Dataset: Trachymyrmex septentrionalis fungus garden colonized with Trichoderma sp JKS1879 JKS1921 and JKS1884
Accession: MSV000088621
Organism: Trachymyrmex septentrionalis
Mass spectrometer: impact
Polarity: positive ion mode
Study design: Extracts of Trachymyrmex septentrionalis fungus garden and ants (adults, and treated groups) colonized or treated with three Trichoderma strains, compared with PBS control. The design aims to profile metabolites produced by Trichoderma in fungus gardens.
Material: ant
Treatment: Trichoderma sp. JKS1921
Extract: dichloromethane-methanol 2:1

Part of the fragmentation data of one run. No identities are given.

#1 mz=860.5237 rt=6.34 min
strong (>30%): 440.2486 626.4260 355.1986 381.2503 296.1967 653.3602 612.4099 667.3767
medium (5-30%): 627.4242 509.3075 441.2503 256.1301 442.2629 810.4589

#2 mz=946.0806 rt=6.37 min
strong (>30%): 754.4811 769.4850 755.4844 440.2489 426.2325 738.4150 653.3636 724.4001 768.4979 770.4865
medium (5-30%): 282.1796 355.1978 639.3447 341.1835

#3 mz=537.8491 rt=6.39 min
strong (>30%): 226.1820 283.2000 284.2053 118.1296 198.1862
medium (5-30%): 382.2746 354.2769 184.0733 481.2937 242.1526 441.2481 231.2076 310.2062 382.2457

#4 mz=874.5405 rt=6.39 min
strong (>30%): 498.2915 725.4218 413.2363 612.4098 300.1565 381.2498
medium (5-30%): 499.2934 839.5364 608.3790 296.1969 613.4103 726.4262 282.1458 412.2540

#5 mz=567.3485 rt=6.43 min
strong (>30%): 256.1303
medium (5-30%): 369.2119 101.0766 128.0758 257.1341 564.6530 228.1363 242.1470 214.1550 370.2122
weak (<5%): 465.2339 565.6548 100.0771

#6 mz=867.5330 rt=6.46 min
strong (>30%): 440.2499 626.4236 355.1970 667.3775 381.2482
medium (5-30%): 256.1310 454.2676 627.4271 509.3087 441.2531 296.1985 823.4725 738.4147 442.2646

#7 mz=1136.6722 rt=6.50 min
strong (>30%): 738.4161 440.2493 653.3622 355.1976 739.4177
medium (5-30%): 851.4998 441.2501 654.3636 568.3079 270.1467 852.5057 1136.6710 356.2024 740.4191

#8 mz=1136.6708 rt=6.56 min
strong (>30%): 440.2495 738.4152 653.3619 355.1971 739.4186
medium (5-30%): 851.4988 654.3645 441.2526 568.3078 852.4993 1136.6698 740.4202 270.1449 356.2004

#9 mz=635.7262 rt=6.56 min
strong (>30%): 270.1444 355.1964 282.1818 199.1091 440.2492
medium (5-30%): 299.1727 197.1294 384.2243 169.1354 271.1483 356.1989 242.1490 395.2654 229.1547

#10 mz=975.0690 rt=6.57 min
strong (>30%): 975.0721 790.4824 440.2510
medium (5-30%): 791.4866 738.4165 355.1956 768.5196 546.3510 653.3644 807.4724 792.4877 739.4141 851.5085 547.3519

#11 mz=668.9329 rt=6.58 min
strong (>30%): 368.2535 269.1863 453.3055 212.1653 340.2588 299.1710
medium (5-30%): 369.2569 469.2755 454.3094 384.2236 597.3357 512.2821 356.1924 270.1885

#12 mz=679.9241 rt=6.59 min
strong (>30%): 368.2541 269.1854 212.1661 453.3053 340.2579
medium (5-30%): 118.1264 369.2587 608.3714 242.1522 454.3076 270.1896 184.0735 609.3723 231.2071

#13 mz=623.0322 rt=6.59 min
strong (>30%): 623.0336 540.0064 477.9901 558.0168
medium (5-30%): 393.9705 475.9926 455.9879 413.9758 415.9722 541.0108 331.9528 351.9598 289.9425 457.9823

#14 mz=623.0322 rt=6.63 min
strong (>30%): 540.0057 623.0317 477.9891 558.0159
medium (5-30%): 475.9922 393.9700 455.9861 331.9546 413.9763 415.9717 541.0094 351.9591 457.9843 289.9418

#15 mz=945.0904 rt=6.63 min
strong (>30%): 768.4967 769.4972
medium (5-30%): 738.4122 440.2498 653.3601 770.4989 355.1956 739.4174 851.5028 922.5358 654.3649 282.1805 441.2513 395.2640

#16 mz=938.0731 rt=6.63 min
strong (>30%): 755.4654 738.4133 440.2498 769.4858 653.3640 756.4650 355.1967 381.2496
medium (5-30%): 282.1835 739.4195 851.4954 441.2535 770.4894 757.4748

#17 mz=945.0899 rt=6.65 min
strong (>30%): 768.4984 769.4983 738.4149
medium (5-30%): 440.2491 653.3633 355.1963 770.4998 739.4176 282.1803 851.5031 922.5367 523.3200 441.2513 395.2637

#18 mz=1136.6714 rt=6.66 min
strong (>30%): 440.2500 738.4138 355.1972 653.3629 739.4141
medium (5-30%): 654.3685 441.2534 851.5029 1136.6750 568.3110 852.5047 356.2003 270.1461 939.5327

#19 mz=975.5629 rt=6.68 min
strong (>30%): 975.5627
medium (5-30%): 791.4677 512.3080 738.4214 769.4833 792.4717 653.3613 440.2497 355.1959 972.5556 808.4525 807.4432 510.2927 739.4227

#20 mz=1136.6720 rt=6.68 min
strong (>30%): 738.4150 440.2495 653.3646 355.1974 739.4166
medium (5-30%): 441.2511 851.4971 654.3644 1136.6691 270.1483 356.1983 568.3065 740.4241 852.5064

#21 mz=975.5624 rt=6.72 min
strong (>30%): 975.5638
medium (5-30%): 791.4633 792.4695 738.4152
weak (<5%): 972.5609 973.0526 440.2491 769.4809 972.0526 653.3609 807.4353 739.4189 973.5613 793.4709

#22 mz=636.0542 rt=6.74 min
strong (>30%): 270.1454 355.1964 282.1816 199.1093 299.1702 440.2502 197.1308
medium (5-30%): 242.1494 395.2643 169.1356 271.1476 356.1980 384.2264 327.1989

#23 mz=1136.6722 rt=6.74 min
strong (>30%): 440.2492 738.4147 355.1949 653.3610 739.4116
medium (5-30%): 441.2527 568.3112 851.5042 654.3601 852.5178 356.2037 270.1435 938.5516 740.4283

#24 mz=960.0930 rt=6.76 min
strong (>30%): 791.4626 440.2501 738.4161 782.5150 653.3633 355.1948 783.5036 792.4677 769.4913
medium (5-30%): 768.4909 851.5052 654.3675 739.4142 770.4952

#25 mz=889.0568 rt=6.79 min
strong (>30%): 512.3068 413.2395 612.4108 739.4312 300.1566
medium (5-30%): 513.3110 622.3889 381.2456 740.4429 498.2937 537.3375 296.1963 626.4225 270.3186

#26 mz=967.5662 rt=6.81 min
strong (>30%): 791.4676 792.4683 738.4208 440.2531 653.3621 967.5690 355.1965
medium (5-30%): 805.4786 793.4681 769.4809 739.4085 851.4959 356.1971 441.2521

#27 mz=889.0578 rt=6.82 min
strong (>30%): 512.3076 413.2401 300.1537 622.0277 612.4053 623.3927 739.4438
medium (5-30%): 381.2476 513.3091 270.3134 622.3839 509.2943 414.2485 537.3403

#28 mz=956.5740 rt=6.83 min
strong (>30%): 791.4637 440.2495 769.4857 770.4806 738.4141 355.1980 653.3610 792.4727 739.4221
medium (5-30%): 395.2618 771.4776 270.1460 851.5023 441.2505

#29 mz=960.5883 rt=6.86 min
strong (>30%): 769.4844 770.4850 454.2612 783.4936 440.2436 752.4312
medium (5-30%): 653.3651 667.3807 369.2121 738.4160 784.4941 355.1971 791.4694 771.4802

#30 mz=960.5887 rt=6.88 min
strong (>30%): 769.4777 440.2495 783.4972 355.1948 738.4098 791.4609 653.3603 770.4824
medium (5-30%): 784.4955 752.4316 454.2657 739.4023 395.2615 441.2486

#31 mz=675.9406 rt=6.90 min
strong (>30%): 184.0747 283.2026 382.2692 467.3212
medium (5-30%): 212.1647 383.2721 284.2058 299.1731 469.2746 512.2788 356.1978 468.3220 384.2244 185.0772

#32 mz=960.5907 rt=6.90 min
strong (>30%): 783.4990 440.2463 784.5005 738.4127 355.1947
medium (5-30%): 653.3571 739.4156 395.2620 769.4899 785.5071 523.3254 282.1826 654.3677 770.4858

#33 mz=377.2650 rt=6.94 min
strong (>30%): 157.1035
medium (5-30%): 159.1187 142.0823 377.2663 163.1504 169.1053 158.1069 199.1533
weak (<5%): 209.1299 123.1216 143.0843 197.1288 183.1241 156.0960

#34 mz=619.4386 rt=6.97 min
strong (>30%): 619.4388 540.0064
medium (5-30%): 477.9871 558.0166 393.9699 475.9935 455.9879 415.9722
weak (<5%): 331.9527 413.9777 541.0068 351.9599 457.9869 125.9946

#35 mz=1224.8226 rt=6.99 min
strong (>30%): 751.4722 453.3064 666.4187 567.3494 921.5799 752.4753 808.4954 368.2543
medium (5-30%): 667.4196 922.5842 454.3089 809.4944 510.3289 568.3550

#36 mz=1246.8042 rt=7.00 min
strong (>30%): 1246.8097
weak (<5%): 666.6276 635.1809 315.1678 1043.6501 378.1976 1008.0486 520.8770 604.2634 382.2253 751.4457 711.5091 294.1552 486.2727

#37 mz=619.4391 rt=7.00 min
strong (>30%): 540.0049 619.4394 477.9881 558.0153
medium (5-30%): 475.9917 393.9698 455.9861 413.9766 415.9710 331.9522 541.0071 351.9607 289.9438 457.9835

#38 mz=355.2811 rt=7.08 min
strong (>30%): 355.2812
medium (5-30%): 338.3773 339.3806
weak (<5%): 296.3302 173.0809 297.3377 103.0650 100.1220 196.1760 203.1441 320.2913 230.1363 99.0704 145.0564

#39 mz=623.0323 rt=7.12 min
strong (>30%): 540.0057 623.0322 477.9899 558.0164
medium (5-30%): 475.9933 393.9712 455.9871 331.9536 413.9752 415.9720 541.0098 351.9587 289.9436 457.9851

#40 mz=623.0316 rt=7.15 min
strong (>30%): 540.0060 623.0324 558.0172 477.9871
medium (5-30%): 475.9937 393.9698 455.9857 415.9717 413.9760 331.9516 541.0079 351.9592 289.9434 457.9822

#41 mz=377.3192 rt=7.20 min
strong (>30%): 157.1027 159.1208 377.3196
medium (5-30%): 171.1214 158.1060 121.1079 142.0823 149.1358 197.1420 251.1844 118.0793 123.1218 375.3073 368.3427

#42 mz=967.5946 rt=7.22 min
strong (>30%): 769.4829 770.4845 766.4462
medium (5-30%): 355.2019 681.3950 767.4509 771.4843 395.2579 468.2787 282.1815 879.5242 682.4002 356.2027 375.2147

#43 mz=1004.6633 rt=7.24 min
strong (>30%): 1004.6683
medium (5-30%): 758.5190
weak (<5%): 945.6724 204.0824 944.6093 146.9889 540.3342 760.5380 621.3987 759.5266 260.2445 157.0861 472.0363 504.3747

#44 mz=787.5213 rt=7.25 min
strong (>30%): 184.0747
medium (5-30%): 127.1159 109.1060 151.1148 169.1234 133.1009 107.0907 187.1370 185.0783 123.1206 128.1188
weak (<5%): 603.5515 337.2157 601.5216

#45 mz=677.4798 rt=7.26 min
strong (>30%): 677.4811
medium (5-30%): 184.0750
weak (<5%): 185.0836 206.1919 389.2545 346.1421

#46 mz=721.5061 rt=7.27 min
strong (>30%): 721.5078 184.0752
medium (5-30%): 337.2729
weak (<5%): 185.0545 299.0696 185.0797 203.0670 162.1071 204.0835 413.2566 295.1573 665.4616 131.0980 241.0457

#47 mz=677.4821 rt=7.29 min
strong (>30%): 677.4804 184.0764
medium (5-30%): 185.0742
weak (<5%): 221.1148 351.2593 125.0037 265.2552 105.0746 495.3990 330.1395 207.1027 279.2362 348.2863

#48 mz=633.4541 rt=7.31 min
strong (>30%): 633.4540
medium (5-30%): 269.1864 212.1637 368.2552 299.1698 356.1877 270.2160 340.2573
weak (<5%): 184.1702 184.0759 214.1205 568.3870 129.1051 453.3023

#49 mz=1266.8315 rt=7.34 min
strong (>30%): 751.4716 453.3063 666.4190 921.5801 752.4760 808.4943 567.3502
medium (5-30%): 922.5823 809.4998 368.2542 667.4228 454.3108 568.3542 510.3322

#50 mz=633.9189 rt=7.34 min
strong (>30%): 368.2528 269.1873 212.1667 340.2572 453.3039 356.1909
medium (5-30%): 369.2558 568.3781 469.2770 270.2159 184.1704 299.1682 441.2811 242.1524

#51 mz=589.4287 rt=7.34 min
strong (>30%): 589.4296
medium (5-30%): 411.3615 412.3572
weak (<5%): 235.2078 373.0739 301.0828 133.0889 284.2971 131.0927 387.2679 201.1311 147.0839 177.1706 260.2065

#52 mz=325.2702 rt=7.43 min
strong (>30%): 325.2703
medium (5-30%): 284.3251 323.3449 97.1055 323.2732 255.0851 148.0214 98.1034 135.0782 191.0821

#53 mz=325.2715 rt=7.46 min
strong (>30%): 325.2732 284.3271 147.1225 226.1158 315.1845 268.2881 190.1001 110.1089 206.2035
medium (5-30%): 189.1253 183.1780

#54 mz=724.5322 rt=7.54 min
strong (>30%): 337.2720 540.4701 184.0748 664.4667 541.4745 146.9859
medium (5-30%): 338.2762 665.4675 185.0761 339.2907 165.1277 95.0898 388.2685 336.3264

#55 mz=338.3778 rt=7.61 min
strong (>30%): 338.3785
medium (5-30%): 184.0736 336.3607
weak (<5%): 284.3345 185.0845 295.1681 194.1854 322.3058 203.0200 187.1116

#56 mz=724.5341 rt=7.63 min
strong (>30%): 184.0742 337.2751 540.4720 664.4687 146.9851 541.4767
medium (5-30%): 665.4709 338.2751 388.2584 204.0896 175.1452 724.5352 339.2822 186.0773

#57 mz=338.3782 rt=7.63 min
strong (>30%): 338.3767
medium (5-30%): 184.0729 336.3504
weak (<5%): 95.0943 97.1066 208.0688 296.3344 321.0032 279.1199 154.1405 312.1293 122.0995 284.3271

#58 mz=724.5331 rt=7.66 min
strong (>30%): 337.2730 184.0741 540.4727 664.4731 541.4788
medium (5-30%): 146.9839 338.2766 665.4723 138.0586 388.2617 339.2871 175.1503 263.2376 119.0892

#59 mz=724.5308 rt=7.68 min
strong (>30%): 540.4725 337.2731 184.0744 664.4710 413.2499
medium (5-30%): 146.9824 541.4723 665.4664 338.2743 227.1260 501.4933 269.1849 532.8337 204.0879

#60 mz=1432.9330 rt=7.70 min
strong (>30%): 1432.9348
weak (<5%): 184.0707 723.5377 1042.6687 304.1843 165.0926 589.3307 701.5454 683.6466 530.1853
